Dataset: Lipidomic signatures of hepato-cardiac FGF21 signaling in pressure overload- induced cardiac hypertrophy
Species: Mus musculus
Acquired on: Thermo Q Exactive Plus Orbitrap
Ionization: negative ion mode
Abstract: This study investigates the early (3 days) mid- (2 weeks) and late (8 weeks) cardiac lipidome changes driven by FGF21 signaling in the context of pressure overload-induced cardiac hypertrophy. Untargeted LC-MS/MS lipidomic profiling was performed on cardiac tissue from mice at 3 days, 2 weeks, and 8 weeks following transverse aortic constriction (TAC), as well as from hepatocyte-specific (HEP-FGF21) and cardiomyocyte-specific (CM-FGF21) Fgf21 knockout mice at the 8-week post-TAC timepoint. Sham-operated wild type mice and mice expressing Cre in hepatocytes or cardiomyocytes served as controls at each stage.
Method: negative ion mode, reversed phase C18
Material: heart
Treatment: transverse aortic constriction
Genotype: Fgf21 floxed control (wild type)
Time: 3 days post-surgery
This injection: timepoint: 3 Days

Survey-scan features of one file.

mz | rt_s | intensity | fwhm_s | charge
530.1876 | 180 | 9.9e4 | 8 | -
440.2241 | 180 | 9.7e4 | 8 | -
265.1480 | 180 | 9.4e4 | 5 | -
333.0188 | 180 | 9.0e4 | 16 | -
525.1880 | 180 | 8.0e4 | 7 | -
599.0346 | 180 | 7.2e4 | 14 | -
365.0247 | 180 | 7.1e4 | 17 | -
533.0425 | 180 | 6.7e4 | 12 | -
559.0216 | 180 | 6.4e4 | 18 | -
202.8583 | 181 | 1.2e5 | 9 | -
259.9042 | 181 | 1.2e5 | 9 | -
451.0394 | 181 | 7.5e4 | 16 | -
245.8947 | 181 | 6.5e4 | 10 | -
415.0215 | 181 | 9.2e4 | 15 | -
293.1763 | 181 | 9.2e4 | 11 | -
473.2830 | 181 | 9.1e4 | 8 | -
212.9974 | 181 | 8.9e4 | 20 | -
383.0155 | 181 | 8.4e4 | 16 | -
192.8555 | 181 | 7.6e4 | 9 | -
170.8321 | 181 | 7.2e4 | 8 | -
193.0861 | 181 | 7.0e4 | 11 | -
373.0111 | 182 | 1.1e5 | 17 | -
405.0172 | 182 | 1.1e5 | 15 | -
341.0043 | 182 | 1.1e5 | 17 | -
276.9916 | 182 | 9.1e4 | 17 | -
229.0090 | 182 | 8.8e4 | 18 | -
230.9883 | 182 | 7.9e4 | 13 | -
413.0060 | 182 | 7.8e4 | 15 | -
305.0232 | 182 | 7.8e4 | 16 | -
377.0251 | 182 | 7.7e4 | 2 | -
245.0042 | 182 | 7.1e4 | 13 | -
320.9982 | 182 | 7.0e4 | 23 | -
437.0234 | 182 | 9.6e4 | 15 | -
497.0246 | 182 | 8.6e4 | 16 | -
369.0360 | 182 | 6.9e4 | 13 | -
397.0109 | 182 | 6.4e4 | 5 | -
481.0130 | 183 | 7.8e4 | 13 | -
736.5204 | 188 | 9.9e4 | 6 | 1
492.3466 | 191 | 1.3e5 | 7 | 1
839.4880 | 196 | 6.9e4 | 6 | 1
